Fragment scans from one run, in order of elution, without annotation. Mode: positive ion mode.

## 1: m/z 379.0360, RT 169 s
110.074 (9), 119.048 (8), 119.058 (10), 144.073 (12), 147.044 (64), 164.116 (8), 169.024 (18), 233.027 (100), 234.047 (9), 258.099 (8)

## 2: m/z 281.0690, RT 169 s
119.036 (9), 119.045 (3), 136.062 (100), 137.062 (4), 137.069 (3), 147.093 (12), 162.042 (39), 163.044 (3), 208.087 (3), 236.081 (6)

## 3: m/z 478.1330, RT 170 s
241.060 (6), 259.072 (96), 260.083 (10), 264.087 (6), 282.089 (24), 297.097 (7), 307.081 (7), 325.094 (100), 326.097 (12), 362.098 (5)

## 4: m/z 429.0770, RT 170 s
153.143 (14), 181.068 (12), 195.090 (100), 221.071 (16), 237.108 (12), 262.075 (13), 269.092 (83), 270.092 (13), 313.080 (28), 325.082 (13)

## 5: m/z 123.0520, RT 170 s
65.039 (49), 77.039 (100), 77.044 (38), 79.054 (97), 82.075 (37), 91.056 (70), 103.056 (38), 107.052 (59), 108.057 (45), 108.084 (37)

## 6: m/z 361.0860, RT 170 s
185.074 (27), 213.063 (23), 226.103 (62), 231.078 (29), 241.060 (39), 254.092 (25), 255.079 (27), 259.072 (100), 259.084 (34), 283.073 (23)

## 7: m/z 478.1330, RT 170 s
241.063 (4), 259.071 (89), 260.077 (9), 264.076 (6), 282.088 (33), 283.087 (5), 307.084 (7), 325.094 (100), 326.096 (12), 362.099 (7)

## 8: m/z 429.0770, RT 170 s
152.074 (22), 195.089 (100), 195.098 (46), 230.020 (22), 240.081 (23), 269.079 (29), 269.090 (100), 269.107 (24), 270.084 (22), 313.082 (88)

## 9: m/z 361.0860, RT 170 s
185.073 (57), 203.081 (48), 213.072 (43), 226.097 (43), 231.080 (39), 241.053 (29), 241.067 (56), 255.075 (28), 259.070 (100), 259.080 (33)

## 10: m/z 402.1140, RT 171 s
241.063 (18), 259.069 (100), 264.079 (20), 264.089 (14), 282.088 (46), 283.072 (19), 283.093 (29), 307.081 (23), 325.094 (84), 326.103 (16)

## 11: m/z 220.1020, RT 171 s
92.048 (10), 106.066 (8), 132.086 (8), 138.056 (100), 139.047 (7), 139.062 (8), 145.086 (10), 146.100 (8), 161.110 (8), 175.124 (8)

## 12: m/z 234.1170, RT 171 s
85.035 (7), 91.051 (7), 93.058 (8), 107.078 (9), 134.064 (10), 152.070 (100), 152.080 (37), 153.077 (11), 174.121 (8), 216.139 (8)

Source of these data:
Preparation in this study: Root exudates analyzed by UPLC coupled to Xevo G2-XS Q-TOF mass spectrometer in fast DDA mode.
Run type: pooled QC
Data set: CoverCrop RootExudates LCMS/MS DDA
